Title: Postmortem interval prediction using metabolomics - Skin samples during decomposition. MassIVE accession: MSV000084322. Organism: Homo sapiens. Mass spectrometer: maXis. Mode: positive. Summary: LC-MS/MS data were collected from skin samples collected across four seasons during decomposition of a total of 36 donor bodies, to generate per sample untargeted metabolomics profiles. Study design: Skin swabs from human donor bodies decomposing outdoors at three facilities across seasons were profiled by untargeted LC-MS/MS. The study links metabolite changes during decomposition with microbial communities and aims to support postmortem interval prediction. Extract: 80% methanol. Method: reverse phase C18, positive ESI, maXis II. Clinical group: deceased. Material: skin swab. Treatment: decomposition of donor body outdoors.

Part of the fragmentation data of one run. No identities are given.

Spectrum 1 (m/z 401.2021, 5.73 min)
{"masses": [86.095,163.073,195.037,195.063,197.095,205.086,208.146,217.138,219.026,223.099,251.194,263.057,289.069,345.065,345.134,355.176,357.269,364.906,369.139,371.175,381.154,381.271,383.175,399.090,399.177,399.253,399.304,401.204], "heights": [13,13,9,8,8,8,8,11,10,8,12,8,8,8,15,9,8,9,8,11,8,11,8,10,12,8,43,100]}

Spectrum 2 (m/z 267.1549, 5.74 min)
{"masses": [95.089,105.007,125.100,127.112,135.108,155.038,155.069,157.077,189.108,189.161,191.041,191.167,205.197,215.019,221.174,223.093,223.163,223.207,231.211,232.213,249.150,249.210,251.190], "heights": [48,29,38,43,38,39,32,32,35,56,27,31,41,20,33,53,27,38,41,24,100,26,28]}

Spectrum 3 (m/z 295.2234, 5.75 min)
{"masses": [105.027,106.038,109.083,123.046,137.062,149.050,149.097,151.114,155.114,169.165,179.144,183.147,187.093,197.128,231.194,237.119,237.205,253.180,255.131,255.237,259.206,276.193,279.180,279.223,280.197,293.179,293.210,295.223], "heights": [5,5,5,8,6,5,6,5,5,7,6,9,8,5,5,7,6,5,7,7,6,6,6,7,5,11,17,100]}

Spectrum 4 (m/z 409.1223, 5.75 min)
{"masses": [101.104,109.104,113.098,199.146,220.180,224.125,234.077,239.071,255.157,261.187,271.171,277.214,288.036,291.142,305.062,339.199,355.203,356.303,371.206,374.303,391.213,393.269,407.092,407.120,407.143,407.230,407.248,409.126], "heights": [23,15,14,16,20,15,11,16,12,10,11,11,11,16,11,10,14,14,13,16,10,11,12,29,20,15,16,100]}

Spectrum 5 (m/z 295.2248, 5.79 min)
{"masses": [97.102,100.045,149.100,157.017,161.127,161.969,163.104,163.153,165.087,179.081,179.150,185.140,207.177,221.138,237.224,251.146,259.195,276.232,277.206,278.184,278.212,278.241,279.233,293.151,293.218], "heights": [33,11,51,25,36,13,25,18,22,25,23,19,20,44,25,35,22,7,41,17,10,21,35,22,100]}

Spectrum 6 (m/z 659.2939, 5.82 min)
{"masses": [289.118,335.215,337.101,338.118,338.244,345.085,345.180,346.182,347.189,365.136,365.237,386.204,657.328], "heights": [6,2,25,3,2,2,100,17,4,3,2,3,2]}

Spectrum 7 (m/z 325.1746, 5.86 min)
{"masses": [91.053,94.052,97.098,98.979,105.030,110.990,136.998,138.962,145.104,155.109,156.988,165.057,171.014,185.011,193.068,199.164,212.009,212.980,213.050,268.996,269.103,271.127,285.169,289.159,290.254,323.160,323.193,323.216], "heights": [42,20,28,26,19,22,21,17,20,24,100,19,24,23,28,23,22,20,94,25,67,24,24,17,21,21,43,36]}

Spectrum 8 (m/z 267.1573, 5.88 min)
{"masses": [95.064,137.911,139.117,187.113,193.164,197.159,207.087,207.165,220.176,231.140,231.216,233.195,249.120,249.171,249.215,251.169], "heights": [26,79,59,55,76,76,47,100,53,29,82,53,62,96,71,71]}

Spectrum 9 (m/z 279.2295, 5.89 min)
{"masses": [77.042,95.084,96.089,97.028,97.067,103.077,109.101,117.070,137.102,159.118,165.134,173.093,175.143,176.119,177.156,189.118,192.154,195.135,209.153,216.185,221.179,224.165,225.183,235.107,239.043,239.196,243.204,261.213], "heights": [37,75,43,53,49,39,100,47,42,29,36,34,39,30,30,31,28,47,30,34,28,26,33,39,33,45,30,43]}

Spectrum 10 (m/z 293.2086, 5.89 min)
{"masses": [105.037,122.035,125.024,158.194,162.042,163.125,165.089,165.121,179.096,181.143,182.047,197.003,197.113,214.029,215.171,229.095,233.080,247.200,249.129,249.220,256.240,275.196,277.217,281.121,291.086,291.202,293.205], "heights": [2,4,4,1,6,4,3,3,5,2,5,4,3,4,2,4,3,4,4,4,2,7,2,1,4,3,100]}

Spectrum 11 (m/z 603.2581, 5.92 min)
{"masses": [233.104,259.092,261.044,261.108,262.018,262.115,263.117,265.144,319.960,365.135,366.113,366.145,367.146,368.147,423.324,439.250,443.164,601.372], "heights": [2,2,4,97,3,20,4,2,2,100,8,24,4,3,3,3,2,3]}

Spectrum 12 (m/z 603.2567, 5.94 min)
{"masses": [247.136,260.984,261.056,261.110,262.063,262.116,263.083,265.138,365.134,366.084,366.142,367.151,415.161,565.349,601.381], "heights": [3,3,5,100,3,15,3,4,89,3,20,4,2,2,5]}

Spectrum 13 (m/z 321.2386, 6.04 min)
{"masses": [145.060,150.135,163.143,167.142,176.991,181.095,189.154,199.169,225.132,245.170,245.247,263.232,293.714,296.162,299.074,300.860,303.197,304.192,304.235,317.019,317.123,319.026,319.099,319.234,321.238], "heights": [2,1,2,2,2,1,1,2,2,1,1,4,1,1,2,1,2,1,2,1,1,1,1,2,100]}

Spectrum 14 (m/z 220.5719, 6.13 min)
{"masses": [104.999,105.031,106.870,109.075,147.108,163.073,163.176,164.076,197.794,200.988], "heights": [11,27,5,7,8,100,2,12,3,9]}

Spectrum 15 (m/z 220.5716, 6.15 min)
{"masses": [105.035,111.034,123.046,163.075,164.071,182.971,183.976,213.954,215.017,217.034], "heights": [43,6,9,100,6,8,10,5,6,6]}

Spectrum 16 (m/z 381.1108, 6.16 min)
{"masses": [89.062,91.036,174.131,195.124,200.144,267.102,294.231,333.144,344.213,359.225,362.260,363.246,363.310,379.245,379.325,381.109], "heights": [26,24,22,19,15,9,24,23,19,24,21,16,39,15,19,100]}

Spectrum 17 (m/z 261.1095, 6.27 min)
{"masses": [93.069,95.073,121.102,133.089,141.128,180.161,183.141,193.146,201.185,202.183,215.127,219.201,231.089,243.170,245.218,259.074,261.107], "heights": [1,3,3,3,3,2,3,2,3,3,2,2,1,3,3,2,100]}

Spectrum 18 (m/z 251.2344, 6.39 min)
{"masses": [93.051,93.071,95.091,98.101,111.120,153.129,154.131,169.159,170.155,170.818,170.849,171.164,179.179,181.093,187.148,225.226,233.221,251.234], "heights": [5,4,8,5,4,6,7,18,9,1,2,6,6,2,6,5,6,100]}

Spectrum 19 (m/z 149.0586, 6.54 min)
{"masses": [105.034,149.059], "heights": [12,100]}

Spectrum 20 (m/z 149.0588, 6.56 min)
{"masses": [105.031,149.059], "heights": [32,100]}

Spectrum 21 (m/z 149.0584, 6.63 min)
{"masses": [105.042,105.241,149.058], "heights": [12,3,100]}

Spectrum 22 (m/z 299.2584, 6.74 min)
{"masses": [83.089,95.084,97.102,107.085,109.098,111.117,112.119,115.077,121.099,123.113,137.101,137.132,140.155,161.128,165.166,167.145,175.152,179.144,193.160,197.156,207.178,211.170,225.192,245.229,263.236,264.248,281.250,282.258], "heights": [20,19,61,12,18,19,10,12,11,11,9,15,11,10,15,10,18,14,12,10,15,13,13,53,100,25,85,18]}

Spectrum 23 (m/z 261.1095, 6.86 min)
{"masses": [124.086,159.068], "heights": [96,100]}

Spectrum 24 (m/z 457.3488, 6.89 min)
{"masses": [159.115,173.134,177.126,189.152,193.201,194.093,207.064,207.170,211.151,216.105,229.113,229.158,230.159,231.094,231.140,231.167,232.167,234.190,243.219,247.173,283.195,365.308,413.322,437.328,439.336,455.254,455.352,457.347], "heights": [2,2,2,1,2,2,2,4,2,1,2,2,2,2,2,2,1,2,2,2,2,1,2,3,3,3,13,100]}

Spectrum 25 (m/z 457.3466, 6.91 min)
{"masses": [109.096,137.141,151.057,163.084,164.951,167.101,175.099,189.159,193.076,207.063,207.175,211.099,229.168,230.169,231.118,233.186,239.250,269.191,281.191,413.333,417.448,423.051,424.422,425.348,437.301,438.353,455.334,457.344], "heights": [2,2,2,2,2,2,2,2,2,2,4,2,2,1,1,2,2,2,1,2,2,2,2,2,2,2,12,100]}

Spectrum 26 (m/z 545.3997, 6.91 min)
{"masses": [119.085,147.079,185.142,222.128,222.762,225.116,233.083,245.162,261.087,263.048,282.228,307.178,337.100,337.326,338.096,351.202,355.233,375.193,425.356,427.238,443.273,485.291,513.282,525.337,527.365,529.366,543.305,545.401], "heights": [2,2,2,2,2,2,3,2,2,2,2,2,16,2,4,2,2,2,2,2,2,2,2,2,2,2,3,100]}

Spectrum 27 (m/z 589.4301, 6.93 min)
{"masses": [106.052,167.074,169.092,178.053,209.135,215.007,235.003,251.125,273.169,277.106,291.189,303.136,303.279,303.739,309.218,319.150,335.172,337.111,351.129,370.178,393.199,399.245,410.308,415.223,586.413,587.378,587.415,589.428], "heights": [1,2,1,1,1,1,2,2,2,1,1,2,1,1,1,2,2,4,2,1,1,2,2,2,1,3,3,100]}

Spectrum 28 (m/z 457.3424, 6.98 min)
{"masses": [83.088,112.041,135.017,135.120,165.086,173.125,175.098,177.167,191.178,203.181,211.201,229.222,243.145,243.182,247.221,261.102,275.280,281.166,303.181,333.110,340.281,396.338,429.266,429.344,439.302,441.321,455.335,457.349], "heights": [2,2,2,1,2,3,3,2,1,2,4,3,2,2,2,2,2,2,2,2,2,1,2,2,2,2,5,100]}

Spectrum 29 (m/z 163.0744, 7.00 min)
{"masses": [105.023,163.076], "heights": [18,100]}

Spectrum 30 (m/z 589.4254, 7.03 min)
{"masses": [81.037,135.114,149.030,163.077,193.072,249.156,261.113,337.117,347.239,350.226,395.365,409.216,409.347,410.224,410.349,411.354,427.294,428.321,473.330,501.281,517.408,569.426,571.418,586.777,587.342,587.387,587.479,589.427], "heights": [1,1,1,1,1,1,1,2,2,1,1,2,14,1,4,2,2,1,1,1,1,2,1,1,3,2,1,100]}

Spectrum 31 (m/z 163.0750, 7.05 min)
{"masses": [105.035,163.072], "heights": [62,100]}

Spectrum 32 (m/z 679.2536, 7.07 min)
{"masses": [337.103,338.104,365.136,366.136,367.140,677.398,677.467], "heights": [46,12,100,20,3,3,17]}

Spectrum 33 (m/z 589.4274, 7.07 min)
{"masses": [89.057,119.090,125.053,177.085,191.078,191.100,207.202,257.174,257.235,265.145,275.197,289.211,290.218,312.173,335.247,363.328,371.317,393.341,394.353,409.329,410.344,411.361,429.393,529.331,570.397,587.286,587.403,589.425], "heights": [2,2,1,2,2,2,2,2,1,2,2,1,2,1,2,2,1,3,1,3,2,3,2,2,1,2,2,100]}

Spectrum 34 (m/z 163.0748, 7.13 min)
{"masses": [105.014,105.037,119.090,163.077], "heights": [29,75,14,100]}

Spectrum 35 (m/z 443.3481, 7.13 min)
{"masses": [149.023,149.056,157.073,158.090,159.126,177.107,179.064,191.179,199.140,201.124,207.117,232.143,251.173,259.028,267.238,269.190,271.160,285.112,295.221,301.206,379.328,389.154,409.314,425.297,425.345,427.358,428.337,441.345], "heights": [73,95,63,63,64,60,85,64,60,80,60,59,85,98,64,62,64,61,81,69,63,79,92,68,90,100,62,84]}

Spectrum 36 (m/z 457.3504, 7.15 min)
{"masses": [95.065,109.099,120.084,157.072,181.049,199.135,230.166,234.142,243.242,245.223,250.123,253.042,257.139,271.181,291.293,301.218,325.287,326.286,327.279,395.278,399.328,409.308,412.306,421.318,439.315,455.308,455.339,457.349], "heights": [2,3,3,2,3,3,2,3,3,6,2,3,3,4,2,3,7,3,3,2,4,4,2,3,3,6,10,100]}

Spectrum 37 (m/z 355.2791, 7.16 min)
{"masses": [139.089,140.947,143.067,158.990,166.090,171.118,173.141,177.149,245.106,263.192,271.177,297.200,299.200,299.230,331.298,332.284,337.308,353.189,353.263,353.304,355.276], "heights": [4,3,3,5,3,5,3,4,4,4,3,6,4,3,7,1,1,4,31,3,100]}

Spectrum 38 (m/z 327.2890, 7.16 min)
{"masses": [101.058,107.043,139.101,165.111,175.142,187.054,191.129,197.182,209.185,212.146,249.261,264.038,273.255,281.285,289.198,291.288,307.277,309.217,309.278,310.293,325.199,325.268,327.288], "heights": [8,12,9,9,7,11,8,9,10,6,3,13,21,8,9,7,5,8,8,11,100,69,34]}

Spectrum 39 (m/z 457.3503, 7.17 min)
{"masses": [105.060,130.042,153.089,161.064,169.095,171.115,173.123,183.134,187.130,207.062,209.125,233.170,242.145,243.158,245.148,245.216,246.139,246.168,247.152,309.119,325.298,327.276,353.291,409.358,421.344,439.359,455.340,457.349], "heights": [6,6,7,7,6,6,7,6,6,6,5,6,6,5,8,8,11,6,5,5,5,7,5,8,10,13,13,100]}

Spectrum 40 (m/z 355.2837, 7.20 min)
{"masses": [81.063,83.048,121.101,209.164,217.145,271.165,321.222,331.297,332.273,332.311,337.258,338.257,353.196,353.271,353.311,355.279], "heights": [10,6,11,5,6,5,5,12,6,4,3,6,5,13,4,100]}

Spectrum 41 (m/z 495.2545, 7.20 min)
{"masses": [95.075,117.059,163.076,175.116,177.113,211.089,233.154,261.106,283.180,300.231,321.238,327.063,353.276,383.021,383.108,383.140,429.230,439.195,440.189,442.270,449.358,457.330,459.374,469.327,492.363,493.254,493.333,495.253], "heights": [12,11,11,8,8,12,8,18,10,11,11,10,9,9,18,18,9,54,14,9,12,11,9,8,13,10,70,100]}

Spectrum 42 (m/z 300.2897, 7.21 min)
{"masses": [83.077,85.090,111.113,114.106,148.109,153.096,157.143,184.165,203.125,230.162,239.245,240.234,245.227,246.241,248.250,255.263,257.230,281.196,281.241,282.248,282.285,284.285], "heights": [47,67,35,15,52,50,62,34,28,32,45,54,47,30,43,25,35,43,26,29,100,34]}

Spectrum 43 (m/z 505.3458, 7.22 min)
{"masses": [101.062,209.072,209.106,213.167,215.074,235.173,236.129,265.123,267.161,275.167,319.244,327.247,337.172,377.197,378.193,386.279,461.371,471.271,475.351,486.246,487.385,490.375,502.274,502.319,502.382,503.313,503.388,505.348], "heights": [3,3,3,4,4,3,2,2,4,3,3,3,3,2,2,3,3,2,3,3,3,4,3,5,17,4,3,100]}

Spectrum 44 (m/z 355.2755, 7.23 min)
{"masses": [95.020,154.112,167.066,183.095,189.156,205.193,230.131,253.216,261.223,279.155,283.187,295.152,295.233,310.310,313.293,318.225,328.221,331.257,331.288,331.317,332.304,335.268,337.187,338.330,353.270,353.338], "heights": [26,20,19,21,31,14,16,20,11,21,11,15,19,10,9,20,17,16,9,14,39,11,11,16,100,16]}

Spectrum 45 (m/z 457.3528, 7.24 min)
{"masses": [121.090,135.122,156.182,173.129,189.165,191.179,253.069,264.187,270.235,312.241,387.370,396.314,401.255,401.313,401.345,419.351,421.337,431.393,437.346,438.340,439.288,439.351,440.329,441.329,455.233,455.285,455.351,455.456], "heights": [3,3,3,3,4,7,3,6,3,4,3,4,3,5,5,5,7,4,7,3,3,16,3,5,3,17,100,5]}

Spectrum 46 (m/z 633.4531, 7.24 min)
{"masses": [141.094,193.170,195.086,199.143,214.043,235.023,241.126,263.184,279.224,293.128,307.225,310.198,311.113,319.208,319.249,335.220,337.072,337.101,365.138,380.221,395.137,450.282,617.378,630.327,630.442,631.302,631.422,633.453], "heights": [2,2,2,2,2,2,2,2,2,2,3,2,2,2,2,3,2,5,3,2,2,2,2,2,2,2,15,100]}

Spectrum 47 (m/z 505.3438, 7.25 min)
{"masses": [149.051,179.143,197.151,224.087,233.180,243.120,279.212,298.098,298.251,305.148,315.148,319.242,337.171,355.293,371.243,377.183,397.280,433.351,465.330,489.254,489.348,502.366,503.199,503.281,503.309,503.356,503.387,505.350], "heights": [3,4,2,2,5,3,3,3,3,5,2,3,5,3,3,2,2,2,4,2,3,4,2,2,2,2,2,100]}

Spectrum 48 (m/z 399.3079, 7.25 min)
{"masses": [97.061,125.092,161.078,165.154,179.171,217.143,271.111,285.086,322.150,327.292,337.117,346.027,379.331,380.269,383.345,396.389,397.286,397.372,399.307], "heights": [6,4,6,6,9,6,2,6,4,6,3,4,5,7,5,6,10,15,100]}

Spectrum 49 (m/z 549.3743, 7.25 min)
{"masses": [111.110,133.934,163.065,193.089,223.132,233.054,233.077,235.133,254.064,265.138,289.147,298.357,321.222,337.107,338.092,339.277,348.189,381.196,421.235,465.360,533.421,541.574,546.293,546.405,547.278,547.378,547.418,549.370], "heights": [5,6,4,5,3,6,15,5,4,4,4,4,4,62,14,4,4,5,6,4,4,4,9,75,5,11,20,100]}

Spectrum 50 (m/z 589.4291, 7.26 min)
{"masses": [109.094,125.138,188.131,233.059,253.143,269.227,275.082,275.278,277.093,287.133,289.182,293.201,297.246,317.161,393.366,395.363,411.281,411.359,412.320,412.368,416.238,429.369,430.349,531.293,587.281,587.392,587.474,589.424], "heights": [2,2,2,2,2,2,1,2,2,3,2,1,2,2,2,2,2,26,2,3,1,2,2,1,2,2,2,100]}

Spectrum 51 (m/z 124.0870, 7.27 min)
{"masses": [122.928,123.083,123.110,124.044,124.086], "heights": [12,34,18,18,100]}
